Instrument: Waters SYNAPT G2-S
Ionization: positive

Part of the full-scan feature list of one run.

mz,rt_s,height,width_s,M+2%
206.190,745,2.1e2,60,-
165.139,745,1.9e2,24,-
136.087,748,6.3e2,120,-
333.094,748,5.6e2,235,-
201.110,748,4.6e2,67,-
436.862,748,3.4e2,44,-
377.210,748,3.3e2,83,-
277.103,748,3.0e2,44,-
182.129,748,2.4e2,103,-
696.500,748,2.2e2,28,-
282.277,748,2.1e2,20,-
201.073,753,1.0e3,128,-
184.112,753,4.4e2,36,-
514.876,753,4.0e2,24,-
259.151,753,2.4e2,44,-
386.840,753,2.0e2,44,-
159.092,753,1.9e2,68,-
176.118,756,5.9e2,52,-
154.097,756,3.1e2,131,-
259.915,756,3.0e2,47,-
137.071,756,2.9e2,96,-
289.156,756,2.5e2,36,-
727.926,756,2.2e2,23,-
200.238,756,1.9e2,44,-
557.095,756,1.5e2,43,-
114.092,760,4.8e2,43,-
259.114,760,4.6e2,147,-
280.096,760,4.3e2,231,-
179.117,760,3.5e2,47,-
347.130,760,3.4e2,111,-
175.124,760,2.5e2,28,-
352.100,760,2.0e2,52,-
817.663,760,1.8e2,39,-
818.763,760,1.6e2,28,-
127.087,764,3.9e2,56,-
356.189,764,3.2e2,52,-
192.112,764,3.0e2,56,-
504.844,764,2.6e2,56,-
217.142,764,2.2e2,56,-
178.096,764,2.1e2,23,-
179.063,768,1.2e3,248,-
137.107,768,8.0e2,236,-
141.103,768,3.3e2,36,-
167.092,768,3.1e2,83,-
241.178,768,2.3e2,56,-
354.284,773,9.8e2,175,-
467.204,773,7.2e2,31,-
180.114,773,3.6e2,31,-
166.109,773,3.3e2,123,-
171.063,773,2.4e2,67,-
283.175,773,1.5e2,28,-
483.177,776,5.7e2,20,-
123.941,776,5.6e2,56,-
207.123,776,3.0e2,59,-
279.092,781,1.8e3,251,-
233.078,781,8.0e2,131,-
187.094,781,5.5e2,108,-
220.111,781,5.5e2,35,-
350.251,781,4.7e2,75,-
132.080,781,1.7e2,28,-
125.107,784,1.4e3,227,-
138.103,784,1.0e3,231,-
271.151,784,9.8e2,228,-
216.128,784,6.9e2,154,-
430.386,784,5.1e2,28,-
301.140,784,4.0e2,88,-
188.117,784,3.1e2,23,-
421.145,784,2.8e2,92,-
375.213,788,1.0e3,251,-
332.331,788,7.9e2,28,-
139.915,788,6.4e2,25,-
274.169,788,5.6e2,88,-
610.176,788,5.5e2,43,-
845.691,788,3.9e2,87,-
429.244,788,3.1e2,20,-
436.856,792,1.6e3,17,-
216.922,792,1.4e3,20,-
420.882,792,1.3e3,20,-
248.870,792,1.3e3,20,-
352.895,792,1.3e3,17,-
368.870,792,1.3e3,17,-
274.872,792,1.2e3,17,-
112.896,792,1.0e3,25,-
452.829,792,8.4e2,20,-
384.844,792,8.3e2,20,-
572.831,792,7.6e2,17,-
463.877,792,7.5e2,25,-
610.185,792,7.5e2,28,-
520.820,792,7.4e2,17,-
195.123,792,7.2e2,20,-
107.967,792,6.2e2,25,-
405.171,792,5.4e2,41,-
264.843,792,4.3e2,24,-
698.770,792,4.2e2,28,-
313.162,792,4.2e2,59,-
685.204,792,4.2e2,31,-
354.894,792,4.2e2,17,-
327.902,792,3.7e2,36,-
588.808,792,3.7e2,31,-
249.047,792,3.5e2,28,-
179.127,792,3.2e2,75,-
453.846,792,3.0e2,36,-
498.899,796,1.7e3,13,-
146.980,796,1.7e3,25,-
598.834,796,1.7e3,13,-
666.821,796,1.6e3,13,-
734.807,796,1.6e3,13,-
530.846,796,1.4e3,20,-
326.886,796,1.2e3,17,-
478.834,796,1.2e3,17,-
708.804,796,1.1e3,13,-
190.912,796,1.1e3,17,-
455.121,796,1.0e3,17,-
403.110,796,9.9e2,17,-
234.893,796,8.8e2,25,-
724.779,796,8.7e2,13,-
290.073,796,8.3e2,17,-
271.187,796,7.4e2,76,-
259.915,796,7.4e2,25,-
108.081,796,7.2e2,131,-
751.795,796,6.6e2,13,-
260.897,796,6.4e2,17,-
250.867,796,5.9e2,20,-
370.868,796,5.9e2,20,-
178.123,796,5.8e2,17,-
103.075,796,5.7e2,36,-
134.071,796,5.2e2,64,-
441.295,796,3.6e2,48,-
120.081,801,9.4e2,28,-
804.799,801,5.1e2,25,-
184.885,809,1.5e3,16,-
133.064,809,1.2e3,20,-
213.888,809,1.2e3,28,-
197.916,809,9.5e2,12,-
100.933,812,4.4e2,51,-
139.963,812,4.1e2,39,-
217.860,816,6.7e2,39,-
127.979,816,6.2e2,28,-
246.862,816,4.7e2,33,-
138.959,816,4.4e2,31,-
260.886,816,3.4e2,33,-
137.947,816,3.3e2,31,-
193.929,816,3.0e2,31,-
230.868,816,2.4e2,24,-
111.968,821,1.6e3,33,-
201.887,821,1.3e3,47,-
258.886,821,8.5e2,28,-
357.841,821,5.6e2,31,-
186.955,821,5.3e2,31,-
188.937,821,4.9e2,40,-
127.458,821,3.8e2,16,-
408.784,821,3.6e2,16,-
173.870,821,3.5e2,36,-
210.939,821,3.3e2,36,-
293.854,821,3.2e2,20,-
311.834,821,3.1e2,21,-
110.960,821,2.9e2,23,-
247.892,824,1.4e3,28,-
101.940,824,1.4e3,31,-
124.956,824,1.3e3,39,-
135.993,824,1.2e3,31,-
275.887,824,1.1e3,36,-
392.813,824,9.8e2,32,-
145.930,824,9.5e2,47,-
219.897,824,8.1e2,36,-
213.922,824,8.0e2,60,-
218.867,824,7.8e2,24,-
234.861,824,6.8e2,32,-
160.964,824,6.0e2,31,-
172.861,824,5.9e2,36,-
222.959,824,5.2e2,67,-
136.463,824,4.6e2,24,-
322.889,824,4.5e2,48,-
367.826,824,4.3e2,21,-
210.408,824,3.7e2,16,-
122.969,824,3.4e2,31,-
124.976,824,3.3e2,40,-
347.815,824,3.2e2,44,-
412.758,824,3.0e2,36,-
171.419,824,2.8e2,16,-
174.877,824,2.8e2,36,-
265.863,824,2.4e2,16,-
226.392,824,2.2e2,32,-
181.932,829,1.6e3,62,-
303.882,829,8.6e2,28,-
279.864,829,8.5e2,44,-
201.956,829,7.1e2,43,-
149.907,829,6.2e2,32,-
196.410,829,5.4e2,21,-
453.783,829,3.9e2,32,-
192.930,829,3.8e2,36,-
285.882,829,3.7e2,28,-
187.404,829,3.6e2,23,-
280.867,829,3.6e2,13,-
266.915,829,3.4e2,23,-
138.984,829,3.0e2,24,-
149.927,829,3.0e2,39,-
385.834,829,2.4e2,24,-
129.956,829,2.1e2,32,-
409.758,829,1.9e2,32,-
